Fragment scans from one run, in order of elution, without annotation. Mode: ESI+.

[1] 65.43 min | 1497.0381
601.7450 <23> 735.8621 <34> 762.5731 <37> 763.6381 <100> 791.4123 <26> 792.7853 <23> 873.5490 <31> 899.5262 <25> 942.0865 <39> 1242.6373 <19>

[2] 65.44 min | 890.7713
577.4679 <7> 590.5304 <9> 591.4406 <10> 707.5896 <21> 749.6184 <40> 831.5444 <100> 832.6252 <20> 855.6923 <13> 872.6968 <8> 873.7086 <8>

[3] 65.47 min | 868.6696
184.0037 <100> 683.6257 <13> 727.7550 <17>

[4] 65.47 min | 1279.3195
341.0617 <34> 355.1078 <49> 357.0750 <64> 371.0704 <59> 429.2231 <100> 431.0823 <76> 446.2155 <32> 744.1990 <32> 869.2710 <31> 965.3029 <53>

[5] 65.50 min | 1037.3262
454.4899 <81> 679.5420 <46> 739.4911 <40> 896.3752 <40> 949.7815 <60> 978.9843 <40> 1003.9224 <88> 1005.8317 <100> 1019.0829 <92> 1019.9282 <92>

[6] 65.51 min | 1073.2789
223.0614 <7> 237.0773 <100> 238.0780 <34> 239.0738 <21>

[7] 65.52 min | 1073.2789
237.0054 <100> 238.0386 <53> 239.0152 <35> 240.0822 <9> 281.0862 <9> 311.0892 <17> 312.0924 <14> 355.0563 <17> 357.1216 <13> 372.0674 <10>

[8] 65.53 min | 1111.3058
503.3895 <20> 505.8010 <23> 522.5443 <32> 526.5502 <26> 680.2003 <23> 715.7363 <24> 721.6622 <28> 969.9265 <87> 1064.7883 <84> 1094.0553 <100>

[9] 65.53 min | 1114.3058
355.0465 <56> 563.1834 <43> 610.9536 <42> 624.2435 <51> 757.2664 <42> 899.7096 <42> 1037.0637 <53> 1052.1383 <48> 1065.3125 <55> 1096.0316 <100>

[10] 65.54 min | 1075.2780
223.0618 <7> 237.0775 <100> 238.0779 <47> 239.0739 <48> 240.0761 <12>

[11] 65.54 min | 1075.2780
237.0388 <100> 238.0605 <55> 239.0165 <51> 240.0421 <21> 311.0267 <15> 312.0797 <16> 313.1474 <17> 356.0934 <17> 371.0861 <20> 431.1600 <19>

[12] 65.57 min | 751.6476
362.2692 <17> 364.2229 <100> 365.3032 <54> 387.3440 <38> 388.3281 <48> 390.3445 <30> 391.3593 <35> 610.5607 <29> 627.6119 <65> 733.5830 <62>

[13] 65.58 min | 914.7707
599.5220 <63> 601.5242 <49> 615.4837 <25> 617.4949 <100> 627.4988 <22> 641.5036 <47> 855.5280 <33> 879.7344 <30> 897.7357 <74> 914.7660 <16>

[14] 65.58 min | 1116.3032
489.7876 <19> 503.2588 <33> 533.7122 <15> 551.5543 <16> 748.6356 <24> 853.2997 <19> 1039.2185 <29> 1053.1882 <37> 1056.7715 <15> 1067.2461 <100>

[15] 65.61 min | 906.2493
149.0436 <46> 221.0825 <55> 225.0410 <45> 239.0930 <35> 285.0074 <34> 299.0592 <52> 341.0152 <39> 355.0672 <98> 359.0254 <100> 429.0850 <29>

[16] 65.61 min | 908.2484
149.0436 <77> 221.0824 <75> 225.0409 <65> 239.0929 <52> 285.0072 <48> 299.0591 <63> 355.0670 <100> 357.0649 <49> 359.0254 <100> 361.0233 <52>

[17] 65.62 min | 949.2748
593.4469 <73> 597.5399 <63> 599.5753 <53> 601.4449 <97> 640.3972 <62> 664.5267 <57> 667.6003 <100> 669.5181 <73> 671.7455 <94> 917.9484 <85>

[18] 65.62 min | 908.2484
149.0436 <89> 221.0824 <75> 225.0410 <61> 299.0592 <53> 355.0673 <69> 356.0678 <54> 357.0652 <81> 359.0265 <74> 360.0257 <51> 361.0236 <100>

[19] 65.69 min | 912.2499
342.9541 <26> 356.0239 <24> 357.0347 <53> 358.0210 <32> 359.0200 <31> 430.0606 <34> 431.0282 <90> 432.0599 <78> 433.0328 <100> 434.0264 <33>

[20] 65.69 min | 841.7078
184.0027 <100> 656.5411 <7> 782.5853 <8> 823.7036 <28>

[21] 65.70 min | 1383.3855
280.8578 <7> 355.0566 <19> 429.0675 <21> 430.1555 <11> 431.1348 <19> 1210.2037 <9> 1319.1700 <18> 1335.1132 <100> 1349.4252 <28> 1366.4574 <7>

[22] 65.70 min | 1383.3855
341.1015 <5> 354.9771 <9> 429.1457 <17> 606.3988 <5> 1323.0490 <9> 1332.1360 <9> 1333.0303 <28> 1334.1268 <100> 1348.1865 <14> 1365.6002 <9>

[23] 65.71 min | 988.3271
653.5804 <18> 667.6084 <22> 669.4507 <19> 903.7621 <15> 929.8179 <16> 956.6711 <19> 958.0848 <19> 969.9014 <100> 970.8260 <66> 971.8512 <36>

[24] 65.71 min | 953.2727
331.3327 <30> 670.6487 <46> 672.6575 <32> 691.6436 <25> 866.0046 <26> 875.6138 <34> 893.9871 <27> 918.2107 <27> 935.1467 <73> 935.8480 <100>

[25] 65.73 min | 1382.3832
355.0180 <14> 429.0496 <23> 503.1682 <23> 1316.6792 <10> 1331.9138 <8> 1332.6321 <22> 1333.3627 <100> 1347.3781 <21> 1359.2396 <10> 1363.7015 <9>

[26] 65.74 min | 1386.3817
283.0694 <10> 324.9902 <7> 342.0524 <8> 505.2562 <10> 924.3102 <10> 1321.1350 <10> 1336.2689 <19> 1337.2607 <100> 1338.0461 <10> 1351.4467 <12>

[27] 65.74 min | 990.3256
408.3261 <77> 601.9323 <27> 645.5624 <39> 646.3297 <38> 708.6367 <35> 736.5243 <48> 870.8960 <36> 890.9730 <37> 971.9927 <100> 973.4218 <47>

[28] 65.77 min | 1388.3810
429.2977 <6> 431.1199 <4> 433.1865 <7> 580.1287 <5> 609.2998 <5> 1119.9304 <9> 1337.6757 <9> 1339.1105 <100> 1353.3461 <13>

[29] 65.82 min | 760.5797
184.0028 <100> 287.1561 <4> 439.3455 <36> 487.3638 <5> 493.3748 <5> 495.3918 <7> 575.5725 <5> 743.6259 <22>

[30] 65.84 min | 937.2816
591.4547 <88> 592.5616 <32> 617.4816 <53> 618.5713 <24> 669.5439 <38> 877.6646 <22> 901.7218 <20> 918.9866 <24> 919.8003 <100> 920.6765 <40>

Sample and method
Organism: Mus musculus
Method: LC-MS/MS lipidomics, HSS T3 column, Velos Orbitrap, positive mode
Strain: C57BL/6J
Material: lung
Title: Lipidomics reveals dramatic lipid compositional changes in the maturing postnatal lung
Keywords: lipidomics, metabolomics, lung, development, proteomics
